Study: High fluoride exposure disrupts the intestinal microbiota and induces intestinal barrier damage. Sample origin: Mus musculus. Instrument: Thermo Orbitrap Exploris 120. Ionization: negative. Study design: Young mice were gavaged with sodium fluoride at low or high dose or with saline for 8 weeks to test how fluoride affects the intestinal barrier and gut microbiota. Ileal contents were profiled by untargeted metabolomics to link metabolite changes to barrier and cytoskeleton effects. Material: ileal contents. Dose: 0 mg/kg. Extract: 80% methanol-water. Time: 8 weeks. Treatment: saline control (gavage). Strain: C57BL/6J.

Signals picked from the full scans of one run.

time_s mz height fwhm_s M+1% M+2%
285 305.1240 2.0e6 10 - -
285 509.2580 5.1e5 5 - -
285 377.2323 4.8e5 6 - -
285 288.6189 1.7e6 10 - -
285 877.5811 1.4e6 3 75 -
285 270.1704 1.1e6 3 19 -
285 961.6233 1.0e6 3 - -
285 291.1595 7.6e5 2 - -
285 443.1770 7.2e5 10 21 -
285 553.1938 7.0e5 3 - -
285 431.2430 6.3e5 3 37 -
285 661.2748 6.2e5 10 - -
285 297.1269 5.4e5 6 - -
285 424.2199 5.0e5 4 62 -
285 878.5150 4.6e5 5 - -
285 879.5959 1.3e6 3 53 -
285 451.3105 1.2e6 4 - -
285 522.3249 1.1e6 2 - -
285 112.9853 8.8e5 14 - -
285 316.6316 7.5e5 5 - -
285 435.2953 6.9e5 3 - -
285 279.7665 6.2e5 7 - -
285 605.1134 5.9e5 5 - -
285 499.7517 1.4e6 4 46 -
285 370.0951 4.9e5 2 - -
286 543.2985 2.1e6 5 33 -
286 313.2377 1.3e6 2 - -
286 475.2671 1.1e6 8 - -
286 485.2904 8.0e5 3 - -
286 461.2896 5.9e5 6 - -
286 451.2156 4.5e5 4 - -
286 629.3684 3.3e6 2 37 -
286 627.3523 2.2e6 2 44 -
286 90.3953 1.5e6 4 - -
286 851.5382 9.8e5 3 - -
286 425.2895 8.3e5 3 - -
286 607.1295 8.2e5 3 49 -
286 90.7308 8.1e5 2 - -
286 510.2886 7.5e5 2 - -
286 451.3013 6.8e5 1 - -
